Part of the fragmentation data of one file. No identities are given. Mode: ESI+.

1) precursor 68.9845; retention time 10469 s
VS (above 50% of base peak)	41.0398, 62.4841, 65.9654, 42.0408
M (4-15%)	62.5120, 65.9977, 62.5278
W (below 4%)	66.0084

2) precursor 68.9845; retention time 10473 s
VS (above 50% of base peak)	42.0340
S (15-50%)	65.9648, 40.9866, 52.9402, 55.9350
W (below 4%)	42.0575

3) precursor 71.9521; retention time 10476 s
VS (above 50% of base peak)	44.0499, 57.0574, 56.0498, 71.9521
S (15-50%)	42.0344, 55.9344
M (4-15%)	55.9567, 61.9296
W (below 4%)	57.3899, 55.0532, 57.0857

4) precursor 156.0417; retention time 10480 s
VS (above 50% of base peak)	70.9575, 85.9475, 44.0496
S (15-50%)	96.0633, 67.9344, 68.0487, 68.9336, 68.9813, 128.0162
M (4-15%)	70.9827
W (below 4%)	85.9779

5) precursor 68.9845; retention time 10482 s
VS (above 50% of base peak)	42.0342
S (15-50%)	51.0227, 49.9866, 65.9654
M (4-15%)	55.9336, 52.9397

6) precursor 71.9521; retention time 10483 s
VS (above 50% of base peak)	44.0502
S (15-50%)	71.9520, 42.0347, 57.0569, 56.0496, 55.0542, 55.9347
M (4-15%)	55.9577, 70.0667, 53.0383
W (below 4%)	41.6054, 53.1349

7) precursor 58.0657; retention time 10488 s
VS (above 50% of base peak)	42.0352
S (15-50%)	41.0392, 43.0416
M (4-15%)	58.0653
W (below 4%)	42.0600

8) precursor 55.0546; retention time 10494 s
VS (above 50% of base peak)	53.9386, 54.9389
M (4-15%)	53.9592
W (below 4%)	53.9690

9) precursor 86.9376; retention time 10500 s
VS (above 50% of base peak)	70.9417, 41.0398
S (15-50%)	43.0191, 56.0507, 56.9410, 69.9330, 44.0479, 42.0015, 44.0392, 43.0536, 57.9337
M (4-15%)	44.0138, 44.0719, 53.9380

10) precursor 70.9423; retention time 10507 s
VS (above 50% of base peak)	70.9425, 53.9401
S (15-50%)	55.9345

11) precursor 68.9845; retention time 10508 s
VS (above 50% of base peak)	42.0348
S (15-50%)	65.9650, 40.0193
M (4-15%)	48.4806
W (below 4%)	55.9357, 41.0387

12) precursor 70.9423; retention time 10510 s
VS (above 50% of base peak)	70.9425
S (15-50%)	55.9343, 53.9401

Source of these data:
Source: Homo sapiens
MS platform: 6545 Q-TOF LC/MS
Data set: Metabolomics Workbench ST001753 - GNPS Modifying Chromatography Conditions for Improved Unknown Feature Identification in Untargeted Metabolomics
